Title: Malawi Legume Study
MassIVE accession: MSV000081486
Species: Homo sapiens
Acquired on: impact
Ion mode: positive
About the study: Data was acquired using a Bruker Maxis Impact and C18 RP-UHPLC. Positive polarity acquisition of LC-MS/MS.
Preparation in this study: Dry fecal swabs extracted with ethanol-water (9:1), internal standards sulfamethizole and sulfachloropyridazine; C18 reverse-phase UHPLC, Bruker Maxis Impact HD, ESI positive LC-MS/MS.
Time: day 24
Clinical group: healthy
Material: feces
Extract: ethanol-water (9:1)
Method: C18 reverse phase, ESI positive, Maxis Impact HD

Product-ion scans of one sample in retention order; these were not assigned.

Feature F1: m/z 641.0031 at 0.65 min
* 641.0071,1000
* 602.0203,474
* 601.9298,250
* 549.0050,263
* 540.0087,250
* 539.7244,434
* 538.8922,237
* 538.0225,250
* 529.0040,421
* 527.0095,382
* 518.0064,684
* 510.1615,237
* 504.7975,303
* 503.8196,421
* 495.0510,237
* 489.5370,342
* 481.3070,237
* 479.9870,250
* 460.9808,250
* 449.9892,342
* 420.9944,368
* 395.9719,237
* 393.9116,250
* 383.9914,263
* 374.9915,342
* 374.1674,237
* 373.9674,263
* 368.9603,303
* 338.0108,421
* 277.0742,342
* 262.9327,329
* 215.1015,290
* 211.0857,263
* 185.9509,395
* 155.1199,316
* 141.8849,290

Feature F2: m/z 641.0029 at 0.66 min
* 641.0060,1000
* 622.0110,322
* 607.4810,339
* 584.0721,644
* 582.0126,339
* 579.3940,356
* 566.1794,339
* 563.0189,407
* 553.0623,322
* 543.0358,525
* 542.0185,424
* 538.0154,424
* 528.7020,339
* 518.9752,407
* 506.1903,424
* 502.8455,356
* 499.9822,322
* 486.4664,339
* 482.1080,339
* 477.1511,441
* 455.7474,305
* 451.0085,390
* 440.8685,525
* 424.2342,305
* 416.3851,424
* 406.8423,373
* 339.2293,356
* 337.2023,356
* 331.2068,424
* 322.9045,390
* 285.9494,322
* 233.0661,305
* 226.9332,356
* 219.0169,339
* 210.8552,508
* 150.0593,390

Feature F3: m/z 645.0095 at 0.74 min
* 645.0126,1000
* 642.0210,136
* 628.5652,119
* 623.5099,142
* 603.9808,97
* 602.1854,131
* 601.9847,193
* 601.0853,159
* 599.2566,102
* 588.2117,102
* 587.9393,114
* 567.4276,114
* 559.0607,97
* 557.7641,131
* 547.1175,170
* 505.2659,102
* 502.7969,108
* 498.5225,159
* 492.0251,148
* 483.9796,91
* 481.0970,108
* 475.5078,119
* 471.1763,108
* 453.9925,108
* 448.9256,91
* 442.0628,91
* 437.1203,114
* 416.9039,119
* 414.9307,136
* 405.1587,114
* 385.1823,108
* 383.0105,199
* 373.9009,119
* 361.9935,114
* 267.1658,108
* 248.9175,142

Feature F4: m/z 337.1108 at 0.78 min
* 335.2981,473
* 332.1297,491
* 331.2262,1000
* 320.1844,927
* 314.1308,309
* 313.2095,491
* 310.1165,382
* 305.7293,600
* 303.6816,291
* 303.1669,491
* 300.0373,364
* 290.8105,418
* 283.0565,309
* 259.0432,436
* 248.9739,345
* 245.9912,364
* 237.0046,491
* 222.9464,364
* 215.0664,309
* 201.1318,345
* 190.9579,327
* 189.0443,473
* 188.9290,327
* 174.9968,327
* 128.0681,473
* 91.0552,418

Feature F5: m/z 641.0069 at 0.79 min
* 641.0062,1000
* 638.2841,146
* 614.0720,139
* 602.0238,126
* 597.2416,152
* 590.9305,166
* 562.7505,139
* 560.6772,146
* 540.0064,126
* 539.9641,132
* 519.6342,159
* 518.0187,152
* 514.4050,113
* 505.0585,192
* 501.1157,252
* 478.0119,106
* 469.9727,159
* 466.8759,166
* 431.7636,106
* 374.0416,113
* 368.4276,205
* 365.0434,146
* 364.0851,152
* 352.9609,146
* 329.9976,139
* 287.9535,126
* 201.0906,179
* 196.0910,126
* 116.0549,119

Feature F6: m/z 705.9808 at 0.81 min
* 705.9819,77
* 690.0861,46
* 689.0224,44
* 677.8937,46
* 664.3530,75
* 662.0212,61
* 660.6833,56
* 645.0067,189
* 644.9614,58
* 644.4885,46
* 644.0135,1000
* 643.9509,85
* 610.2234,68
* 602.0116,44
* 589.4110,70
* 589.0325,44
* 557.9448,94
* 537.9971,65
* 470.9221,77
* 457.6678,63
* 455.9908,51
* 421.9003,82
* 417.9770,48
* 410.0026,46
* 392.0375,46
* 342.0761,56
* 337.2024,44
* 313.9631,73
* 312.0094,51
* 310.9271,56
* 289.9300,63
* 281.0258,51
* 269.1050,48
* 238.9477,63
* 153.0592,73
* 123.0557,61

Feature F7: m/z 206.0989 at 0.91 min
* 206.1012,60
* 198.9734,83
* 189.0736,124
* 188.0696,1000
* 187.9873,69
* 187.0618,49
* 177.0105,39
* 176.0166,41
* 170.0566,86
* 160.1022,43
* 160.0741,60
* 159.0921,109
* 146.0590,403
* 146.0403,83
* 145.0846,56
* 144.0880,77
* 140.0023,73
* 135.0846,45
* 132.0414,56
* 131.0696,71
* 128.0619,58
* 125.9911,56
* 118.0663,92
* 115.0543,49
* 97.9931,79

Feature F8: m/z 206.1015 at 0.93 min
* 188.0710,1000
* 188.0347,59
* 184.9643,83
* 178.0157,46
* 177.1036,50
* 175.0318,66
* 172.0093,50
* 170.0562,92
* 162.0524,37
* 159.0897,173
* 147.0646,50
* 146.0596,640
* 144.0867,77
* 143.0677,46
* 142.0634,94
* 141.9769,57
* 135.9456,57
* 132.0770,127
* 131.0033,42
* 120.0847,79
* 119.0686,48
* 118.9426,96
* 118.0628,147
* 105.0288,39
* 84.9558,42

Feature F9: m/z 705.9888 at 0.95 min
* 698.2039,46
* 685.9765,69
* 664.8315,46
* 650.0240,125
* 645.0095,123
* 644.0071,1000
* 626.8482,59
* 623.0422,141
* 622.0328,64
* 620.9907,46
* 602.0153,197
* 582.0165,46
* 578.9403,51
* 547.0723,54
* 542.9219,77
* 542.0227,41
* 540.0130,61
* 524.7528,49
* 507.6661,72
* 495.0630,74
* 493.8419,43
* 490.9349,49
* 476.0130,56
* 463.5470,46
* 437.2054,69
* 431.1211,64
* 424.0530,64
* 401.8994,69
* 374.2359,64
* 373.1318,43
* 327.9604,41
* 317.8688,72
* 280.2200,54
* 233.9315,82
* 232.9526,97
* 229.9243,46

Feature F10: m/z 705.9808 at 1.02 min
* 705.9809,188
* 664.9656,74
* 659.5251,65
* 658.0292,98
* 645.9949,62
* 645.0193,92
* 644.0073,1000
* 643.8388,74
* 643.0961,83
* 642.3235,83
* 637.4863,110
* 632.5194,77
* 604.9343,68
* 603.0151,68
* 602.0461,128
* 582.0273,74
* 572.6412,83
* 565.1103,68
* 529.2719,92
* 508.9553,77
* 469.1832,71
* 455.9026,92
* 453.9918,68
* 394.7346,65
* 392.0064,77
* 378.4238,77
* 350.9548,74
* 336.8605,60
* 330.9520,68
* 314.0246,71
* 300.0378,86
* 286.9407,74
* 157.0457,68
* 154.9409,86
* 143.9726,65
* 123.0524,80

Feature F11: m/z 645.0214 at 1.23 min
* 645.0131,1000
* 641.5176,303
* 636.7108,136
* 622.0105,212
* 617.9631,121
* 603.0213,333
* 584.0974,265
* 563.1353,174
* 531.5972,159
* 528.9907,151
* 510.5584,144
* 498.0242,273
* 493.1713,121
* 461.9864,129
* 452.9044,144
* 434.9702,220
* 428.1255,182
* 413.2637,159
* 405.9075,212
* 337.1108,167
* 323.2293,136
* 320.9499,242
* 280.9149,189
* 250.0049,129
* 235.0176,167
* 126.0982,159

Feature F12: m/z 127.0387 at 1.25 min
* 127.0381,862
* 115.9639,48
* 112.9752,42
* 102.9708,138
* 102.9480,65
* 100.0242,42
* 85.0234,73
* 84.9594,1000
* 79.0194,76

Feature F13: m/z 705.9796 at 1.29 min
* 705.9773,418
* 685.9725,52
* 680.9882,38
* 650.0013,44
* 646.0906,40
* 645.0144,172
* 644.9579,40
* 644.0104,1000
* 643.8970,44
* 641.0223,67
* 629.4689,44
* 612.4418,59
* 604.8313,38
* 603.0271,42
* 602.0120,75
* 600.6597,38
* 586.8961,38
* 580.5056,50
* 577.1338,61
* 571.8866,61
* 511.9977,36
* 499.9152,40
* 478.9531,50
* 477.3065,56
* 477.0997,33
* 458.9916,46
* 450.8486,59
* 438.5334,44
* 416.7793,42
* 357.2248,38
* 351.9575,36
* 348.8871,52
* 322.9239,52
* 246.9217,40
* 192.9814,40

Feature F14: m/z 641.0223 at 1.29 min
* 606.2848,155
* 603.1620,207
* 603.0272,198
* 602.0276,1000
* 601.9857,267
* 599.9536,138
* 594.9737,181
* 589.7684,155
* 588.2236,155
* 582.0204,233
* 581.7057,138
* 540.0228,190
* 521.3939,293
* 517.9995,147
* 497.9815,138
* 496.9885,181
* 468.0318,172
* 464.8257,190
* 451.1096,138
* 445.9124,259
* 439.1479,155
* 435.8418,138
* 422.4278,224
* 382.8257,181
* 373.9538,181
* 364.8987,259
* 335.1706,172
* 316.9162,233
* 279.9278,164
* 267.9340,181
* 261.0609,241
* 257.0432,164
* 229.9241,147
* 221.9942,138
* 206.9756,190
* 149.0145,190

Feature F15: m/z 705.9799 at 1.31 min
* 705.9880,101
* 698.6915,45
* 679.9070,45
* 666.9543,36
* 662.0931,36
* 648.1647,31
* 647.3464,36
* 646.0280,39
* 645.3175,48
* 645.0253,152
* 644.7551,36
* 644.0142,1000
* 622.7579,34
* 617.9700,34
* 602.0285,58
* 597.3582,34
* 593.8783,39
* 592.1990,29
* 582.0121,51
* 555.8018,39
* 538.0060,29
* 537.9047,38
* 530.9047,29
* 493.4348,87
* 476.0109,34
* 475.2363,31
* 455.9871,36
* 413.9422,46
* 406.9205,33
* 393.9707,36
* 388.0193,41
* 378.9268,36
* 378.7903,43
* 373.9637,29
* 368.9460,55
* 159.0068,43

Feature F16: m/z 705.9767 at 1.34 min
* 705.9802,103
* 649.3404,40
* 646.0063,77
* 645.0355,116
* 644.9796,44
* 644.0123,1000
* 620.9814,53
* 617.9599,40
* 602.0153,101
* 599.9540,44
* 582.8843,42
* 568.4363,53
* 560.3522,44
* 557.6407,73
* 557.1382,44
* 552.9597,37
* 552.8813,62
* 546.7037,62
* 541.6988,37
* 537.0878,66
* 534.0262,57
* 515.9282,57
* 514.8513,35
* 511.9387,44
* 457.9872,42
* 456.9890,37
* 448.1927,35
* 428.5009,55
* 425.1588,42
* 421.9003,44
* 348.8412,42
* 342.8360,57
* 337.8212,40
* 329.9961,46
* 227.9571,37
* 170.9969,37

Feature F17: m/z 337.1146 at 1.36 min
* 331.2140,953
* 330.9232,465
* 330.0045,697
* 320.9497,488
* 314.2119,558
* 297.1808,488
* 288.9600,628
* 287.0175,372
* 286.1298,418
* 284.1063,581
* 260.1022,697
* 257.0090,1000
* 252.9375,604
* 250.9490,418
* 248.9455,604
* 240.8726,651
* 236.0140,395
* 233.0769,534
* 223.1143,814
* 219.9595,372
* 215.0812,488
* 201.1215,442
* 180.0315,534
* 166.0045,604
* 156.0714,534
* 154.9098,511
* 152.0788,511
* 103.0540,674

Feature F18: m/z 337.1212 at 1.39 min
* 335.1760,292
* 333.2585,400
* 332.1398,415
* 331.9738,262
* 331.9202,262
* 331.2163,1000
* 330.9741,292
* 327.1360,292
* 319.9115,277
* 276.0663,277
* 275.1627,323
* 263.2379,277
* 258.8862,292
* 242.1583,308
* 236.1072,354
* 232.0707,277
* 231.0325,277
* 226.9808,369
* 225.0483,323
* 137.0447,277
* 136.0075,323
* 135.0613,338
* 115.0456,538

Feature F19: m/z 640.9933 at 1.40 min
* 641.0014,1000
* 637.6232,109
* 623.0494,92
* 622.0076,109
* 621.9607,98
* 617.9350,174
* 602.7107,92
* 602.0239,370
* 598.4600,147
* 597.4671,98
* 587.8105,98
* 566.0292,98
* 541.9871,109
* 539.9640,98
* 539.8589,125
* 539.5366,130
* 512.1087,141
* 494.6919,92
* 493.0277,114
* 479.1710,103
* 474.8439,114
* 463.2348,109
* 425.1643,98
* 415.2696,179
* 413.4344,92
* 391.9954,163
* 353.1847,114
* 349.2862,103
* 332.2137,109
* 328.1717,125
* 316.8063,179
* 289.9330,136
* 287.9449,92
* 247.9307,103
* 228.9168,103

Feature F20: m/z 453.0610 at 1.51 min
* 453.0626,605
* 417.0074,43
* 404.0296,52
* 396.0323,41
* 368.0614,60
* 358.7825,45
* 353.0351,54
* 347.9521,43
* 327.0227,62
* 304.0403,43
* 301.0371,54
* 283.0342,169
* 282.0276,1000
* 275.0206,39
* 273.0202,178
* 266.0153,39
* 265.0176,69
* 264.0201,380
* 260.0542,56
* 256.0501,189
* 246.0091,234
* 238.0348,114
* 236.0226,88
* 230.0501,84
* 228.8354,43
* 228.0566,52
* 220.0293,122
* 210.0499,189
* 209.0477,39
* 208.0611,129
* 208.0241,71
* 202.0162,167
* 192.0578,71
* 192.0354,96
* 162.0563,142
* 146.9358,71

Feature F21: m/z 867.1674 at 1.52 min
* 698.0558,25
* 662.1112,21
* 661.1246,92
* 660.1105,350
* 473.0787,28
* 472.0745,77
* 471.0709,360
* 457.0510,31
* 455.0653,71
* 454.0670,255
* 453.0617,1000
* 300.0378,67
* 283.0327,54
* 282.0286,489
* 264.0182,290
* 256.0501,49
* 246.0060,93
* 238.0361,34
* 220.0304,41
* 208.0579,40
* 202.0197,42
* 190.0522,29
* 162.0522,23

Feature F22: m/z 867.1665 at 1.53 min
* 698.0618,29
* 662.1228,29
* 661.1152,90
* 660.1144,288
* 556.5812,24
* 494.0843,21
* 472.0735,84
* 471.0734,312
* 457.0534,24
* 455.0656,57
* 454.0644,192
* 453.0613,1000
* 300.0393,58
* 283.0315,61
* 282.0294,437
* 265.0228,25
* 264.0184,227
* 256.0484,29
* 246.0061,68
* 238.0419,37
* 220.0259,52
* 208.0614,52
* 162.0517,26

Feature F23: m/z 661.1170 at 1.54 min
* 510.0107,22
* 472.0756,68
* 471.0708,274
* 463.0085,20
* 459.0800,22
* 458.0625,36
* 457.0581,23
* 455.0559,38
* 454.0644,203
* 453.0629,1000
* 446.0688,25
* 359.0442,74
* 352.0459,20
* 300.0408,72
* 283.0266,32
* 282.0294,575
* 273.0225,76
* 265.0196,26
* 264.0190,329
* 256.0501,40
* 254.0314,20
* 252.0253,54
* 246.0103,81
* 238.0394,87
* 220.0291,58
* 218.0107,21
* 210.0439,26
* 208.0615,206
* 202.0180,33
* 192.0319,34
* 190.0490,42
* 184.0061,37
* 162.0552,148

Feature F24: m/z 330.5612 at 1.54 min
* 305.0419,25
* 300.0400,70
* 286.0216,28
* 284.0277,58
* 283.0311,49
* 282.0282,646
* 281.9839,29
* 265.0214,26
* 264.0161,178
* 256.0481,106
* 254.0344,157
* 246.0072,56
* 239.0405,34
* 238.0392,124
* 236.0373,82
* 228.0535,33
* 220.0287,97
* 210.0433,38
* 209.0640,51
* 208.0612,309
* 202.0184,90
* 191.0535,33
* 190.0490,194
* 174.0217,35
* 172.0034,29
* 163.0592,71
* 162.0550,1000
* 148.0409,22
* 144.0439,38
* 134.0618,28

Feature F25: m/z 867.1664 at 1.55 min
* 698.0676,40
* 662.1214,32
* 661.1169,106
* 660.1129,293
* 556.5916,37
* 473.0681,25
* 472.0715,75
* 471.0726,364
* 455.0644,51
* 454.0642,201
* 453.0611,1000
* 300.0391,61
* 283.0317,59
* 282.0288,427
* 264.0188,254
* 256.0474,29
* 246.0077,85
* 220.0302,21
* 208.0609,26
* 202.0181,45
* 162.0532,35

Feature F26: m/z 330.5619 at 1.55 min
* 300.0412,85
* 286.0204,28
* 283.0309,66
* 282.0285,475
* 265.0255,36
* 264.0200,85
* 256.0479,89
* 254.0344,56
* 246.0079,51
* 238.0376,137
* 236.0339,88
* 228.0438,27
* 220.0273,60
* 211.0506,25
* 210.0393,58
* 208.0603,322
* 202.0167,84
* 193.0383,21
* 192.0358,25
* 190.0498,169
* 184.0079,23
* 174.0213,59
* 163.0583,98
* 162.0553,1000
* 162.0187,21
* 144.0459,43
* 134.0587,24
* 116.0484,35

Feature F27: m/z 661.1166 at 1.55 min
* 509.0187,42
* 494.0865,34
* 472.0793,62
* 471.0722,372
* 457.0552,26
* 455.0642,33
* 454.0670,346
* 453.3829,30
* 453.0630,1000
* 446.0633,27
* 359.0400,61
* 300.0397,109
* 283.0319,104
* 282.0296,558
* 281.9925,50
* 273.0205,74
* 265.0230,20
* 264.2825,24
* 264.0187,206
* 256.0508,87
* 254.0343,22
* 246.0117,68
* 238.0384,50
* 236.0263,42
* 220.0298,72
* 210.0434,54
* 209.0665,24
* 208.0600,211
* 206.0519,25
* 202.0182,71
* 192.0334,21
* 190.0454,23
* 174.0232,66
* 162.0553,131

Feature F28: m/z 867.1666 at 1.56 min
* 698.0531,34
* 662.1158,27
* 661.1208,131
* 660.1142,302
* 494.0858,21
* 472.0734,83
* 471.0729,372
* 455.0580,30
* 454.0659,221
* 453.0614,1000
* 300.0383,42
* 283.0298,48
* 282.0292,370
* 265.0234,27
* 264.0185,240
* 256.0505,40
* 246.0083,122
* 238.0361,39
* 220.0285,26
* 208.0607,42
* 202.0172,39
* 192.0327,22
* 174.0235,22
* 162.0549,29

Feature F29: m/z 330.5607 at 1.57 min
* 300.0374,83
* 284.0371,33
* 283.0318,57
* 282.0280,428
* 264.0177,107
* 256.0510,99
* 255.0343,28
* 254.0343,50
* 246.0086,71
* 239.0450,26
* 238.0389,68
* 236.0210,75
* 228.0549,38
* 220.0293,130
* 218.0121,31
* 211.0451,20
* 210.0472,84
* 209.0643,65
* 208.0608,233
* 208.0260,21
* 202.0168,116
* 192.0348,46
* 191.0543,25
* 190.0507,177
* 163.0584,88
* 162.0547,1000
* 148.0414,22
* 144.0423,38
* 134.0632,40

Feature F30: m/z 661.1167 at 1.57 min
* 527.0360,21
* 472.0737,125
* 471.0681,299
* 471.0230,21
* 459.0811,26
* 455.5576,22
* 455.0635,31
* 454.0620,183
* 453.0612,1000
* 446.0683,38
* 439.0656,47
* 359.0411,26
* 350.0428,34
* 301.0416,39
* 300.0384,100
* 283.0353,69
* 282.0285,462
* 273.0203,69
* 264.0203,255
* 256.0504,78
* 252.0257,43
* 246.0084,57
* 238.0446,41
* 236.0238,32
* 221.0345,21
* 220.0276,79
* 218.0166,41
* 209.0706,24
* 208.0582,169
* 202.0181,40
* 192.0334,22
* 190.0496,29
* 184.0072,28
* 162.0563,69

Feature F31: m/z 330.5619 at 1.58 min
* 305.0397,24
* 300.0394,190
* 286.0190,20
* 283.0339,76
* 282.0290,505
* 264.0177,199
* 257.0511,24
* 256.0486,162
* 254.0334,67
* 246.0094,46
* 238.0400,135
* 236.0390,56
* 228.0561,36
* 220.0289,87
* 218.0114,25
* 211.0471,25
* 210.0469,60
* 209.0621,50
* 208.0600,437
* 208.0290,43
* 192.0318,26
* 191.0515,35
* 190.0503,319
* 174.0212,39
* 163.0588,80
* 162.0547,1000
* 116.0545,24

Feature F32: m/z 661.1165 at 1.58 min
* 509.0175,37
* 494.0897,20
* 472.0707,59
* 471.0723,394
* 457.0742,40
* 456.0475,22
* 455.0649,68
* 454.0655,191
* 453.0608,1000
* 439.0757,30
* 411.0748,30
* 359.0449,28
* 352.0895,21
* 301.0428,20
* 300.0380,92
* 283.0295,78
* 282.0290,596
* 273.0226,121
* 265.0203,29
* 264.0186,247
* 256.0479,70
* 254.0353,31
* 246.0050,111
* 239.0423,25
* 238.0393,103
* 236.0253,25
* 220.0311,66
* 209.0639,32
* 208.0595,240
* 202.0191,65
* 200.0015,23
* 192.0301,30
* 190.0515,42
* 174.0208,23
* 163.0568,20
* 162.0543,128

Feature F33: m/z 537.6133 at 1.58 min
* 472.0837,69
* 471.0683,140
* 454.0635,162
* 453.0634,574
* 331.0636,227
* 300.0451,68
* 283.0345,38
* 282.0273,368
* 264.0195,103
* 256.0455,66
* 246.0069,67
* 238.0385,70
* 236.0436,36
* 220.0289,37
* 218.0078,25
* 210.0709,21
* 210.0424,30
* 209.0662,73
* 208.0611,1000
* 202.0174,39
* 192.0350,23
* 191.0521,69
* 190.0502,227
* 174.0261,61
* 163.0594,67
* 162.0556,560
* 148.0425,25
* 134.0595,25

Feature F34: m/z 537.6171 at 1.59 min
* 472.0730,72
* 471.0751,170
* 455.0666,41
* 454.0628,182
* 453.0623,630
* 331.0627,251
* 305.0513,23
* 300.0389,52
* 283.0358,31
* 282.0291,474
* 265.0179,37
* 264.0194,197
* 246.0046,100
* 239.0366,22
* 238.0434,26
* 236.0303,68
* 220.0105,22
* 218.0107,26
* 210.0442,45
* 209.0646,112
* 208.0605,1000
* 202.0166,34
* 200.0019,26
* 192.0306,58
* 191.0493,59
* 190.0489,231
* 174.0232,52
* 172.0080,36
* 163.0575,135
* 162.0554,877
* 162.0219,27
* 146.1740,24
* 144.0453,27
* 134.0592,21

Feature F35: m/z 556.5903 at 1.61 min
* 553.2691,126
* 527.0254,123
* 509.0135,208
* 492.1586,116
* 477.0353,69
* 454.0634,201
* 453.0678,132
* 452.2523,85
* 446.0852,132
* 438.9515,76
* 423.0186,72
* 364.0907,72
* 359.0288,116
* 353.7834,120
* 352.0872,110
* 350.0947,82
* 350.0161,145
* 349.9880,148
* 349.0994,82
* 304.1250,91
* 302.0304,76
* 290.0041,79
* 282.0310,352
* 273.0205,189
* 264.0308,97
* 238.0326,138
* 210.0421,123
* 209.0614,123
* 208.0612,755
* 207.0533,79
* 191.0587,107
* 190.0498,242
* 184.0064,69
* 162.0559,1000
* 146.0575,154
* 141.1360,88

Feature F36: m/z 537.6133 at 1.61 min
* 494.0536,26
* 472.0700,76
* 471.0686,237
* 455.0551,32
* 454.0644,169
* 453.0623,647
* 331.0638,237
* 300.0410,89
* 283.0350,68
* 282.0273,347
* 265.0243,26
* 264.0208,159
* 256.0516,48
* 254.0328,46
* 246.0056,62
* 238.0390,41
* 236.0200,25
* 233.0441,21
* 221.0308,22
* 220.0270,42
* 209.0625,142
* 209.0302,26
* 208.0618,832
* 202.0207,64
* 200.0002,27
* 192.0388,24
* 191.0512,58
* 190.0503,207
* 184.0041,21
* 164.0589,43
* 163.0558,131
* 162.0546,1000
* 161.8909,23
* 144.0478,27
* 97.8776,20

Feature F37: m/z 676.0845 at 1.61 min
* 598.0640,100
* 533.0704,79
* 472.5391,153
* 472.0388,121
* 471.0264,147
* 470.9702,88
* 470.1803,94
* 470.0316,344
* 469.0353,1000
* 468.0263,297
* 467.5226,94
* 466.9970,100
* 465.2107,82
* 453.0620,253
* 449.0027,85
* 429.9535,74
* 425.0335,100
* 424.0399,156
* 423.0244,124
* 397.0465,194
* 396.0291,115
* 394.0205,97
* 393.0135,82
* 381.0645,112
* 379.0370,121
* 378.0396,112
* 354.0586,79
* 353.0445,79
* 351.0369,100
* 349.0416,76
* 267.9948,74
* 264.0169,82
* 237.0071,88
* 235.9980,156
* 217.9896,76
* 212.0028,76

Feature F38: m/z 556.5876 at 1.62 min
* 537.1871,104
* 530.0189,95
* 527.0157,109
* 509.0271,71
* 490.0563,84
* 476.9374,71
* 463.0072,90
* 453.0614,338
* 446.0781,106
* 422.0636,71
* 368.0415,185
* 363.1109,87
* 359.0365,155
* 358.7343,87
* 352.0602,71
* 351.0345,117
* 305.0134,74
* 282.0388,221
* 281.0733,93
* 275.0193,87
* 273.0249,409
* 272.9974,82
* 266.9873,76
* 264.0203,109
* 250.0079,68
* 246.0076,166
* 238.0357,71
* 230.0424,261
* 222.9892,68
* 218.0133,87
* 209.0595,65
* 208.0618,1000
* 198.0751,68
* 192.0314,74
* 190.0511,237
* 162.0560,526

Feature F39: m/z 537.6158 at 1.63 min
* 472.0773,64
* 471.0683,333
* 471.0255,33
* 470.9929,33
* 455.0604,80
* 454.0683,165
* 453.9864,34
* 453.0608,736
* 331.0636,200
* 300.0395,102
* 283.0317,59
* 282.0281,382
* 265.0222,91
* 264.0169,187
* 256.0512,54
* 246.0077,131
* 238.0383,96
* 236.0407,40
* 228.0515,37
* 227.0078,28
* 220.0285,61
* 210.0650,83
* 210.0435,53
* 209.0662,190
* 208.0614,1000
* 208.0318,33
* 202.0173,80
* 192.0376,38
* 191.0440,27
* 190.0488,306
* 190.0181,49
* 163.0581,89
* 162.0554,832
* 145.0506,26
* 144.0460,27
* 123.1172,32

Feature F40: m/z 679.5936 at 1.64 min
* 624.5414,100
* 576.0660,293
* 575.5632,139
* 488.0542,100
* 481.0362,81
* 476.0369,148
* 475.5435,106
* 475.5182,110
* 475.3203,106
* 475.0438,510
* 474.0310,145
* 473.0526,97
* 472.5404,168
* 472.5039,84
* 472.0350,784
* 471.0771,94
* 471.0324,284
* 470.0375,339
* 469.0316,1000
* 465.0333,81
* 464.0063,84
* 454.0723,84
* 453.0637,348
* 425.0439,142
* 423.0378,129
* 397.0483,110
* 379.0299,87
* 353.0647,90
* 286.0646,90
* 284.3550,97
* 282.0280,161
* 235.9924,84
* 230.0376,106
* 224.9610,90
* 221.9832,84
* 217.9891,161
